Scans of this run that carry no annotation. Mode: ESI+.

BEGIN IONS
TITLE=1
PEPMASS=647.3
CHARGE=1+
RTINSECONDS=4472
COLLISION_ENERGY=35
265.2 12
271.2 7
317.1 6
337.0 14
401.5 6
409.4 27
411.4 13
419.4 20
437.2 53
454.7 15
455.4 100
473.0 12
485.0 10
517.3 9
575.4 9
611.1 9
627.6 6
629.1 67
END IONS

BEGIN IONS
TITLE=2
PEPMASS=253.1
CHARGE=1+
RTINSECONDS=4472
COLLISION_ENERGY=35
102.9 5
128.9 8
129.9 10
150.9 100
152.0 78
170.0 8
176.0 6
182.9 5
185.9 10
198.0 8
205.9 23
208.1 6
218.0 14
225.3 9
226.1 18
236.0 73
239.0 25
253.2 17
END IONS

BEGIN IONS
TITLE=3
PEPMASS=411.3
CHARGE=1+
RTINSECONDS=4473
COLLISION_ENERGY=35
223.2 8
255.2 7
275.2 9
277.3 14
295.3 8
311.2 11
317.4 8
347.4 21
351.1 6
353.2 8
365.3 17
370.1 12
375.3 10
380.2 6
383.6 7
392.5 30
393.3 100
394.3 8
END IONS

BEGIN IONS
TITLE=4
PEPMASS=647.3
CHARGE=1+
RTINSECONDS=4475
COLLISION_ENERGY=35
269.0 7
327.3 6
355.3 12
359.1 10
419.2 18
434.3 6
435.3 6
436.6 11
437.3 53
454.6 6
455.3 100
467.0 7
473.2 7
611.3 23
626.9 7
628.8 20
629.4 63
631.6 9
END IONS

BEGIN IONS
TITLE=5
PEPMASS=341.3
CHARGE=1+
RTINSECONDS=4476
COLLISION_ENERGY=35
108.9 1
247.2 1
307.2 3
325.2 100
END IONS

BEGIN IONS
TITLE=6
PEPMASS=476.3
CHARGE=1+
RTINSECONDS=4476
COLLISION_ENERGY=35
335.3 100
458.2 8
459.2 2
END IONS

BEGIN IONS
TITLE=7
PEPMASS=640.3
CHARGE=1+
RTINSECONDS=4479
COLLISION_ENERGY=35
220.0 36
250.0 2
267.9 11
286.0 28
295.4 2
304.1 35
337.4 16
405.3 1
478.3 3
538.3 3
556.2 58
580.7 2
585.6 2
586.3 5
603.7 7
604.3 38
608.3 5
622.2 100
END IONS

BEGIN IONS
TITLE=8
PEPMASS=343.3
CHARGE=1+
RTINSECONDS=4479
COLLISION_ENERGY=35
307.3 4
325.2 100
END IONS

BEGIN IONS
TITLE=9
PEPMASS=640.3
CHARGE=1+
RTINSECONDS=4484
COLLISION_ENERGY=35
220.0 32
250.1 2
268.0 9
286.0 24
304.0 25
337.2 16
478.3 1
538.2 5
556.2 60
585.9 7
603.6 2
604.3 36
608.2 4
622.2 100
623.1 1
END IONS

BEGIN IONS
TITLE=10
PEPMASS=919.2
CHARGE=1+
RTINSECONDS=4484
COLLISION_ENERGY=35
303.0 69
465.1 24
627.1 1
721.9 1
757.1 100
757.7 1
773.1 1
901.6 2
END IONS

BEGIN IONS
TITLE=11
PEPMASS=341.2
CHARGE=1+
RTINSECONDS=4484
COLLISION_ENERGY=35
307.2 4
325.2 100
END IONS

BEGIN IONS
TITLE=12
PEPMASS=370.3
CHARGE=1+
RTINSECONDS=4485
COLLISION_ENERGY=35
139.2 3
154.1 3
169.9 3
195.0 3
198.0 4
211.0 4
259.2 4
275.1 22
276.1 3
277.3 8
282.2 4
292.4 16
293.2 91
294.3 6
310.2 13
334.3 19
336.2 5
352.2 100
END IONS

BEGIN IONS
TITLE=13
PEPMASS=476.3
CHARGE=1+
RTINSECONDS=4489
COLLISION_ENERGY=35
214.3 1
243.3 2
261.1 5
281.3 1
293.5 2
304.3 2
335.2 100
415.2 7
433.1 4
458.2 79
459.1 2
END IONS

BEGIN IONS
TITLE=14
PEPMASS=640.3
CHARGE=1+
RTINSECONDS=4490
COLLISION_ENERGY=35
220.0 36
268.0 9
286.1 29
293.1 1
304.1 29
337.4 15
389.2 2
448.6 2
478.3 2
515.3 2
538.2 2
544.3 2
556.1 73
570.3 1
586.1 6
604.1 58
622.1 100
623.0 4
END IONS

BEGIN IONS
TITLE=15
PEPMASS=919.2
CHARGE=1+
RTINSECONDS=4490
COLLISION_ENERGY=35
303.1 77
446.9 1
465.2 23
595.0 2
627.1 1
757.0 100
757.8 2
855.3 1
END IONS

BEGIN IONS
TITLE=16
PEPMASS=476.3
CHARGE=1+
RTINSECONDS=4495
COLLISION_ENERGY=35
243.3 2
261.2 5
304.3 2
317.4 1
335.3 83
415.3 8
433.3 2
458.2 100
END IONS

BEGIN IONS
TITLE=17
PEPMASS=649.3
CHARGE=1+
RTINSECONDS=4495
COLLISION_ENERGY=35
257.2 6
259.1 6
277.2 22
295.2 59
313.3 7
337.1 100
437.4 8
439.2 20
451.1 40
457.2 18
469.0 27
507.3 4
521.3 5
549.1 4
603.9 5
613.3 7
630.8 83
631.5 69
END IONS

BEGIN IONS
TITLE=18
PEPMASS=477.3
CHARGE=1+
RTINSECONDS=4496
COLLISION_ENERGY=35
243.1 1
244.1 2
261.1 2
262.2 4
305.4 2
335.3 17
336.3 66
415.3 2
416.2 11
434.1 1
458.3 15
459.2 100
END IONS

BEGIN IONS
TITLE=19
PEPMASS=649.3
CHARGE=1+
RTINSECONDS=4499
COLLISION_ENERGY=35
247.9 2
250.8 2
277.2 15
295.2 29
313.2 3
337.1 54
391.2 2
393.3 2
438.2 3
451.2 7
456.3 4
457.1 2
469.1 7
559.0 3
585.4 2
613.3 8
630.2 10
631.0 100
END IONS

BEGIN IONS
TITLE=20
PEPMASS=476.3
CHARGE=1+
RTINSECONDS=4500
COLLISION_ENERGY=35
243.2 1
244.3 2
261.2 1
262.3 3
305.4 1
335.2 33
336.2 77
415.3 6
416.3 9
434.3 2
458.3 40
459.2 100
END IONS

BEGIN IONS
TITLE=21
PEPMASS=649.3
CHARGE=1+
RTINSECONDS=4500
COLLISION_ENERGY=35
241.2 7
277.3 15
278.2 9
295.2 36
296.2 19
323.3 6
337.2 56
338.1 23
387.5 7
405.6 6
452.1 23
473.9 10
480.4 10
488.6 12
612.3 11
614.5 13
631.3 12
632.2 100
END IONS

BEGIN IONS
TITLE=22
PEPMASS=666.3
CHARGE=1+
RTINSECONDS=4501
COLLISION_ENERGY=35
277.1 3
295.2 5
305.4 3
337.0 31
456.1 3
468.9 10
485.9 3
510.5 6
575.5 3
587.4 3
588.7 5
597.2 3
629.8 7
630.8 25
631.5 11
648.0 16
649.0 100
657.2 4
END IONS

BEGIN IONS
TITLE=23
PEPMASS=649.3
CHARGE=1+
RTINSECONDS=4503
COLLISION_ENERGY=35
259.2 2
277.2 18
293.3 2
295.1 27
313.1 2
337.1 61
387.3 1
411.3 1
423.2 2
433.2 2
439.3 2
451.3 15
455.8 2
457.2 2
469.1 14
602.2 1
613.2 15
631.0 100
END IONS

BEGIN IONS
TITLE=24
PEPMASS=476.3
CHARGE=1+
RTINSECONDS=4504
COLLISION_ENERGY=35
243.2 1
244.2 2
261.4 3
262.3 4
304.2 1
305.4 2
335.3 41
336.4 72
415.2 6
416.1 10
458.3 42
459.2 100
END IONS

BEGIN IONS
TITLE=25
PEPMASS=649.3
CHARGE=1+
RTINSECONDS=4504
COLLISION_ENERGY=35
231.5 8
277.1 13
278.3 27
282.1 10
296.2 18
302.2 8
312.1 9
337.1 52
338.2 38
452.7 9
470.5 9
552.4 20
569.6 10
587.6 9
604.2 12
614.1 8
631.5 73
632.2 100
END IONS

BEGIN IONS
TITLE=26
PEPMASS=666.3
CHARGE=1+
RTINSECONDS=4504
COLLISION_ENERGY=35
295.2 10
313.0 2
322.5 2
337.1 27
356.1 2
450.4 2
455.5 2
456.1 4
469.1 5
539.0 2
588.5 4
605.6 2
630.1 7
631.1 33
647.3 3
648.4 16
649.0 100
649.7 2
END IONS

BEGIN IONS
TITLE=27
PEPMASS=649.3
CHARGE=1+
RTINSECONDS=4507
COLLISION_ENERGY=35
277.0 11
278.3 11
295.2 17
296.3 12
312.8 6
336.9 20
338.1 28
404.0 9
457.7 6
464.9 9
469.0 7
532.6 5
603.8 9
614.1 21
614.9 5
631.0 15
631.6 33
632.3 100
END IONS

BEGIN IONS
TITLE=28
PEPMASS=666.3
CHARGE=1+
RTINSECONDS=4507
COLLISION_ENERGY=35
293.5 1
295.1 4
313.1 2
337.1 32
469.0 3
469.6 2
493.2 1
528.3 2
576.5 2
587.2 2
588.5 4
606.3 2
630.4 12
631.0 31
642.5 2
647.5 6
648.4 16
649.1 100
END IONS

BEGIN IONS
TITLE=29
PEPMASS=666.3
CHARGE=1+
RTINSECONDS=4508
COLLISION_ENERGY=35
293.1 2
296.3 2
336.2 2
337.2 7
338.1 5
411.1 2
415.0 2
430.4 2
440.3 2
457.3 3
505.6 3
588.6 2
589.4 3
631.2 8
632.2 10
637.2 2
648.6 10
649.8 100
END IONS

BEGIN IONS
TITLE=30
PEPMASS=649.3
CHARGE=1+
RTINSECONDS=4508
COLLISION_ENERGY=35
279.3 10
296.3 13
297.5 10
336.7 11
337.7 21
339.1 19
453.1 19
467.5 11
471.2 38
489.1 18
497.0 19
580.9 11
591.3 13
598.6 28
627.8 14
632.5 45
633.2 100
634.6 14
END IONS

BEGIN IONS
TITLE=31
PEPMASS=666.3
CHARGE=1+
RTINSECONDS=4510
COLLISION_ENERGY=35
294.3 7
337.1 27
338.1 25
367.1 11
393.4 8
449.3 7
479.4 19
487.9 7
522.0 13
528.3 11
580.6 10
609.2 8
621.4 16
632.1 76
635.4 9
648.4 25
649.6 100
650.2 93
END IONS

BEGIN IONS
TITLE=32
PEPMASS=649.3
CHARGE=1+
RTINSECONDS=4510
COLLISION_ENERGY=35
184.0 20
296.2 23
297.3 12
337.9 14
339.2 26
450.1 12
453.2 12
471.2 38
489.3 14
497.5 12
561.4 19
577.1 11
578.4 12
605.6 15
617.3 17
629.9 11
632.5 34
633.3 100
END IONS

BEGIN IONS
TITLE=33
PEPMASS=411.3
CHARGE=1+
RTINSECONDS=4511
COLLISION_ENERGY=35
200.0 6
211.1 8
233.3 8
263.4 5
273.0 4
295.1 6
296.8 6
310.6 7
317.1 6
327.1 4
337.3 6
344.2 18
353.3 8
355.1 5
365.4 6
375.3 10
392.6 23
393.3 100
END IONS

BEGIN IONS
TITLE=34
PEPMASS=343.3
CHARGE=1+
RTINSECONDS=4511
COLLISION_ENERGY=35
137.0 2
247.2 2
307.3 5
325.2 100
326.0 1
END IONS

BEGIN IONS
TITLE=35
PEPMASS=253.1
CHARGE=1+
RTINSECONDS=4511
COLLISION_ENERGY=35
129.0 5
129.9 11
150.9 87
152.0 100
153.0 6
176.1 8
186.2 5
188.1 6
198.1 7
206.0 27
210.0 7
212.1 5
218.0 17
225.0 5
226.1 18
236.1 55
239.1 31
253.1 23
END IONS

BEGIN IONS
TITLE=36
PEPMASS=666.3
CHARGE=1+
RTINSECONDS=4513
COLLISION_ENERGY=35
294.8 18
319.4 5
337.0 17
338.1 12
357.3 6
501.2 4
577.0 5
588.4 17
589.5 7
605.1 5
609.4 5
623.2 9
630.1 4
631.9 56
640.1 9
648.2 10
649.6 100
650.4 24
END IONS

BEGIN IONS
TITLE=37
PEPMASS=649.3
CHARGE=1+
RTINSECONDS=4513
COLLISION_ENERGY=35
184.0 13
278.2 7
295.6 11
337.0 15
339.1 15
471.2 28
488.3 10
571.2 8
587.2 8
593.3 9
605.4 10
615.5 12
616.1 6
631.4 14
633.1 100
634.7 7
642.0 7
642.7 8
END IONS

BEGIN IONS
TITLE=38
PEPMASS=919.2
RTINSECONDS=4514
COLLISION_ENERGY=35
302.4 3
303.1 61
465.2 20
595.3 1
738.6 2
747.6 2
757.1 100
900.9 1
END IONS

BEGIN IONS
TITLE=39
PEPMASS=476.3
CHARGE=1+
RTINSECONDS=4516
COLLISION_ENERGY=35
155.1 1
243.2 2
261.1 5
304.3 2
317.3 1
335.2 76
415.2 12
433.2 1
458.2 100
END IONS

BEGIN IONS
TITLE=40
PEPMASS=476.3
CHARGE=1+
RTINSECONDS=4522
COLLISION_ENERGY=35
154.9 1
243.1 3
261.2 5
304.3 3
335.2 86
378.1 1
415.1 9
458.2 100
459.4 2
END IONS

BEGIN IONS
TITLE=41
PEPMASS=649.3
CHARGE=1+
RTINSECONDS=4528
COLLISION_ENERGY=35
259.2 6
277.2 21
295.2 46
303.1 6
312.9 16
337.1 80
339.0 6
411.4 8
439.2 18
451.2 21
457.2 70
469.2 25
589.5 5
603.4 6
613.2 28
630.6 49
631.2 100
631.8 5
END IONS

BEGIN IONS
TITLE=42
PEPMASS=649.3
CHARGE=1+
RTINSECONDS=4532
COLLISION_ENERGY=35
277.2 22
293.2 7
295.2 48
313.1 13
337.2 62
361.7 4
421.5 6
439.3 30
451.0 19
457.2 95
469.1 32
512.6 5
607.0 5
612.8 8
613.4 29
630.5 29
631.2 100
631.8 9
END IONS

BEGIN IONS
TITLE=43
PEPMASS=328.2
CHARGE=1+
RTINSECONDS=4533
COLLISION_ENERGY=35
261.1 2
277.2 3
295.1 100
312.0 4
END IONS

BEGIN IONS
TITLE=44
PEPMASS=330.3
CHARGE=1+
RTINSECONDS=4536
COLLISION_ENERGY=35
277.2 3
295.1 100
312.1 2
END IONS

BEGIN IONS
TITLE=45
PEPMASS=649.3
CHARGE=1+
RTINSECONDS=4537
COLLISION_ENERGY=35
277.2 28
295.3 38
313.2 13
337.0 39
354.9 4
421.2 5
439.3 34
451.1 15
457.2 96
469.2 34
474.9 7
603.1 4
613.2 23
619.7 4
626.4 5
630.4 37
631.3 100
632.2 5
END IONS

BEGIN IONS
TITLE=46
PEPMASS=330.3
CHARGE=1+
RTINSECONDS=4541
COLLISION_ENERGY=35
277.2 3
295.1 100
312.1 2
END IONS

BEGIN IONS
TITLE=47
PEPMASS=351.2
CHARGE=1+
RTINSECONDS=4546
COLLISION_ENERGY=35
125.0 3
132.8 3
147.1 4
179.1 6
195.1 7
206.9 4
221.1 3
237.0 7
239.2 4
253.3 2
259.3 6
263.1 3
277.2 21
295.1 3
306.4 3
323.4 5
333.2 100
333.9 4
END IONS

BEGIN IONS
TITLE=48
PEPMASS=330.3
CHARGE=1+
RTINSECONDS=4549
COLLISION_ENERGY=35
189.1 2
211.5 1
278.1 3
285.2 2
296.0 100
313.1 9
322.2 1
END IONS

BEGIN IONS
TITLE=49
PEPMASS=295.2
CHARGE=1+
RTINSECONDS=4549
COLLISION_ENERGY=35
136.1 1
171.0 1
180.1 1
242.2 3
260.2 5
278.2 100
END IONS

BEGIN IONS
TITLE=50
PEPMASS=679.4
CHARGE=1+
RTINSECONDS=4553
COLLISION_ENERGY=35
307.5 9
333.1 54
334.4 24
335.1 9
349.3 32
351.2 59
352.1 27
365.2 10
366.1 18
367.2 86
369.2 12
487.0 16
547.2 10
625.3 11
642.7 17
643.4 30
660.4 25
661.4 100
END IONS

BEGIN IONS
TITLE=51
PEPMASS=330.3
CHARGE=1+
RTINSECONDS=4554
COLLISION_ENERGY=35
278.3 5
295.5 13
296.2 100
313.2 9
END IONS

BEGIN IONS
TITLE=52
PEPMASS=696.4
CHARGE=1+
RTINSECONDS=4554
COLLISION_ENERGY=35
297.0 11
333.4 16
337.2 11
339.3 13
351.2 46
355.0 47
370.3 35
383.2 19
384.1 13
452.6 9
481.2 12
482.4 23
499.2 65
637.1 10
661.3 46
677.5 49
678.3 100
679.1 19
END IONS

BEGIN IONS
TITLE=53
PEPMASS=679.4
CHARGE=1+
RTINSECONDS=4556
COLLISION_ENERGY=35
258.1 13
315.3 7
333.1 23
334.4 6
349.2 50
351.2 52
352.3 13
353.3 9
365.7 19
367.1 100
455.1 7
490.1 6
510.4 9
523.0 6
643.2 18
660.4 67
661.3 43
662.8 17
END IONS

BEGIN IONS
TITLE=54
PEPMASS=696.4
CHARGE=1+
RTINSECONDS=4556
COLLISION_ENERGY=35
222.3 16
333.0 8
335.1 9
337.2 15
355.3 43
369.1 31
370.1 9
383.4 29
499.1 47
524.8 13
660.9 46
661.5 26
664.3 12
664.9 13
667.4 9
668.2 13
677.3 45
678.5 100
END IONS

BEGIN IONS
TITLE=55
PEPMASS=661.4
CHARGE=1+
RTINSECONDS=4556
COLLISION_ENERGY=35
333.1 13
335.4 11
337.2 65
343.4 17
347.3 10
351.2 24
353.3 22
371.2 25
389.2 13
407.2 14
421.3 15
427.4 21
445.3 87
463.3 67
481.3 100
499.2 17
642.7 12
643.3 35
END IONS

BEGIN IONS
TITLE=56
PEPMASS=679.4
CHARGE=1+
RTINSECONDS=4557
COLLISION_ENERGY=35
309.3 14
333.3 14
350.2 40
351.1 24
352.0 14
366.6 50
367.3 62
368.2 41
370.5 18
422.3 12
515.3 18
523.7 24
577.0 11
608.7 13
639.8 12
644.0 19
661.3 65
662.4 100
END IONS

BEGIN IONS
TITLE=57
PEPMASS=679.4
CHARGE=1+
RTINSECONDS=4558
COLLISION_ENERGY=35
207.3 9
333.2 24
349.3 49
351.2 34
352.2 16
366.3 15
367.1 62
369.5 6
395.9 7
499.3 6
537.5 6
620.2 6
635.5 6
642.2 10
643.3 28
645.4 7
660.4 52
661.4 100
END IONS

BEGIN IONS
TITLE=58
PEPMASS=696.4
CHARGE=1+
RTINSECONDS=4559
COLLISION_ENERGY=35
263.2 13
333.2 18
337.3 35
349.4 26
351.1 48
355.0 75
369.3 29
382.6 10
383.3 11
499.4 100
516.7 54
524.1 30
563.3 9
609.3 9
661.2 72
677.4 70
678.5 23
679.1 63
END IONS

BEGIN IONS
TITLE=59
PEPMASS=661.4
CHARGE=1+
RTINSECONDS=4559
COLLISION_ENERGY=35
263.3 9
305.2 8
329.2 9
335.2 12
337.3 60
353.2 22
371.3 31
379.3 12
389.3 15
407.2 15
421.3 13
427.3 18
433.3 6
445.3 73
463.2 57
481.2 100
499.3 19
643.0 21
END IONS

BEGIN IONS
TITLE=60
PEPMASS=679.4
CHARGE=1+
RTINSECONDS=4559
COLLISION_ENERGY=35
285.1 17
295.2 18
316.2 16
333.3 26
349.0 38
350.1 13
350.9 14
367.1 61
368.2 55
368.9 16
476.5 14
488.1 15
620.3 47
637.5 17
645.6 31
649.2 23
661.7 100
662.7 59
END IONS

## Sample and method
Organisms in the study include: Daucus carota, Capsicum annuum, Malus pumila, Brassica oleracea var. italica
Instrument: LTQ-FT (Thermo Fisher Scientific)
Sample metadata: isolate: KDRI2022_SE62_KP006; tissue: fruit; organism: Solanum melongena
Title: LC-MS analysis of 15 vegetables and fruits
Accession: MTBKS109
